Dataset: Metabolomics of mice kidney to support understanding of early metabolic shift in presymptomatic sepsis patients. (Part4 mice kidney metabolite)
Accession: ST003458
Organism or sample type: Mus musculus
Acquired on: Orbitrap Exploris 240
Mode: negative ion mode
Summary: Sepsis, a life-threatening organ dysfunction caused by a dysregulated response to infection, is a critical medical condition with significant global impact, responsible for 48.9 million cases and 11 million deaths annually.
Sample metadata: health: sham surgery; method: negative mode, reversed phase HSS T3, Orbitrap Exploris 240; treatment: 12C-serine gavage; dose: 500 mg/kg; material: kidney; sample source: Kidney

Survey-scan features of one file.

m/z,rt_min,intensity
236.979,6.85,6.6e4
184.098,6.85,6.6e4
608.367,6.85,6.1e4
903.998,6.85,5.4e4
712.840,6.85,5.2e4
345.143,6.86,2.6e5
646.349,6.86,2.4e5
230.140,6.86,2.2e5
499.239,6.86,2.0e5
663.409,6.86,1.9e5
396.160,6.86,1.9e5
578.356,6.86,1.7e5
413.131,6.86,1.5e5
421.223,6.86,1.2e5
385.245,6.86,1.2e5
543.315,6.86,1.2e5
367.052,6.86,1.2e5
431.251,6.86,1.0e5
362.133,6.86,9.6e4
788.358,6.86,8.9e4
380.165,6.86,7.3e4
965.013,6.86,6.4e4
523.011,6.86,5.7e4
420.083,6.86,5.7e4
448.242,6.86,5.7e4
376.073,6.86,5.2e4
401.241,6.87,2.7e5
415.256,6.87,2.0e5
340.224,6.87,1.4e5
810.923,6.87,6.9e4
679.404,6.87,6.6e4
506.275,6.88,3.9e5
470.299,6.88,3.7e5
516.304,6.88,3.6e5
516.268,6.88,3.3e5
748.462,6.88,3.2e5
533.294,6.88,2.1e5
429.236,6.88,1.9e5
529.281,6.88,1.4e5
394.198,6.88,1.1e5
585.325,6.88,9.5e4
462.186,6.88,8.0e4
403.199,6.88,7.8e4
733.240,6.88,7.4e4
347.134,6.88,5.1e4
584.237,6.89,2.5e5
521.299,6.89,1.5e5
703.869,6.89,1.4e5
443.251,6.89,1.3e5
172.098,6.89,1.3e5
662.375,6.89,1.1e5
633.272,6.89,1.0e5
678.311,6.89,9.6e4
672.809,6.89,6.7e4
752.362,6.89,6.6e4
525.254,6.89,6.0e4
572.295,6.89,5.2e4
243.135,6.90,2.6e5
362.208,6.90,1.7e5
357.128,6.90,1.6e5
198.114,6.90,1.2e5
722.345,6.90,9.9e4
350.151,6.90,9.2e4
387.204,6.90,9.1e4
501.197,6.90,8.0e4
471.207,6.90,7.0e4
372.233,6.90,6.7e4
411.261,6.90,5.4e4
487.278,6.90,5.2e4
628.404,6.91,2.1e5
883.427,6.91,1.3e5
444.196,6.91,1.0e5
508.254,6.91,1.0e5
279.112,6.91,6.6e4
564.317,6.92,3.9e5
300.193,6.92,3.9e5
642.333,6.92,3.6e5
206.082,6.92,3.1e5
650.813,6.92,2.6e5
574.346,6.92,2.2e5
591.337,6.92,1.9e5
456.063,6.92,1.5e5
648.292,6.92,1.4e5
658.321,6.92,1.4e5
392.183,6.92,1.1e5
726.308,6.92,1.1e5
587.322,6.92,1.1e5
437.217,6.92,1.1e5
507.246,6.92,9.4e4
131.071,6.92,6.8e4
612.409,6.92,5.9e4
626.352,6.93,4.0e5
405.214,6.93,3.1e5
371.230,6.93,2.8e5
740.345,6.93,2.5e5
662.329,6.93,2.2e5
372.214,6.93,2.1e5
689.348,6.93,1.6e5
515.233,6.93,1.5e5
430.159,6.93,9.4e4
672.358,6.93,8.7e4
321.044,6.93,8.5e4
159.066,6.93,8.5e4
685.335,6.93,8.3e4
447.246,6.93,8.2e4
934.465,6.93,8.0e4
464.236,6.93,5.3e4
348.193,6.94,4.0e5
358.198,6.94,3.1e5
747.354,6.94,2.4e5
274.166,6.94,2.1e5
744.361,6.94,1.6e5
529.249,6.94,1.6e5
249.023,6.94,1.6e5
415.256,6.94,1.5e5
340.224,6.94,1.2e5
451.234,6.94,1.1e5
461.262,6.94,8.2e4
478.252,6.94,6.5e4
784.390,6.94,6.2e4
762.382,6.94,5.6e4
406.198,6.95,2.4e5
547.239,6.95,1.7e5
660.842,6.95,1.7e5
384.175,6.95,1.4e5
683.844,6.95,1.3e5
839.422,6.95,1.2e5
201.113,6.95,1.2e5
377.070,6.95,9.1e4
333.178,6.95,9.0e4
469.223,6.95,8.5e4
306.159,6.95,8.4e4
473.262,6.95,8.0e4
270.182,6.95,7.6e4
890.444,6.95,6.9e4
164.035,6.95,6.7e4
225.161,6.95,6.1e4
496.243,6.95,5.8e4
540.260,6.95,5.5e4
653.800,6.97,2.0e5
429.236,6.97,1.5e5
438.224,6.97,8.7e4
487.306,6.97,6.4e4
506.213,6.97,5.5e4
475.258,6.97,5.3e4
427.293,6.97,5.1e4
476.273,6.98,2.9e5
433.192,6.98,2.6e5
362.208,6.98,2.4e5
549.218,6.98,2.2e5
245.096,6.98,1.8e5
563.234,6.98,1.7e5
471.202,6.98,1.3e5
485.219,6.98,1.3e5
616.310,6.98,1.2e5
492.196,6.98,1.2e5
472.260,6.98,1.0e5
495.246,6.98,1.0e5
389.162,6.98,9.9e4
242.140,6.98,9.5e4
758.384,6.98,8.5e4
660.336,6.98,8.4e4
391.199,6.98,7.3e4
512.236,6.98,6.2e4
547.185,6.98,6.1e4
497.335,6.98,5.3e4
236.093,6.99,4.3e5
344.219,6.99,4.0e5
364.188,6.99,2.4e5
435.225,6.99,2.1e5
867.458,6.99,1.9e5
481.229,6.99,1.0e5
498.221,6.99,8.2e4
717.411,6.99,8.0e4
458.212,6.99,7.4e4
280.952,6.99,6.6e4
752.335,7.00,2.9e5
334.177,7.00,2.0e5
303.135,7.00,1.7e5
318.192,7.00,1.5e5
726.405,7.00,1.2e5
199.043,7.00,1.0e5
399.261,7.00,7.5e4
934.528,7.00,7.1e4
350.151,7.01,2.6e5
378.217,7.01,2.2e5
127.076,7.01,1.6e5
405.235,7.01,1.3e5
180.989,7.01,1.1e5
103.040,7.01,8.8e4
196.025,7.01,7.9e4
244.985,7.02,1.8e5
415.256,7.02,1.6e5
529.249,7.02,1.5e5
389.186,7.02,1.3e5
429.272,7.02,1.3e5
406.235,7.02,1.2e5
443.287,7.02,8.2e4
457.267,7.02,7.6e4
688.299,7.02,7.5e4
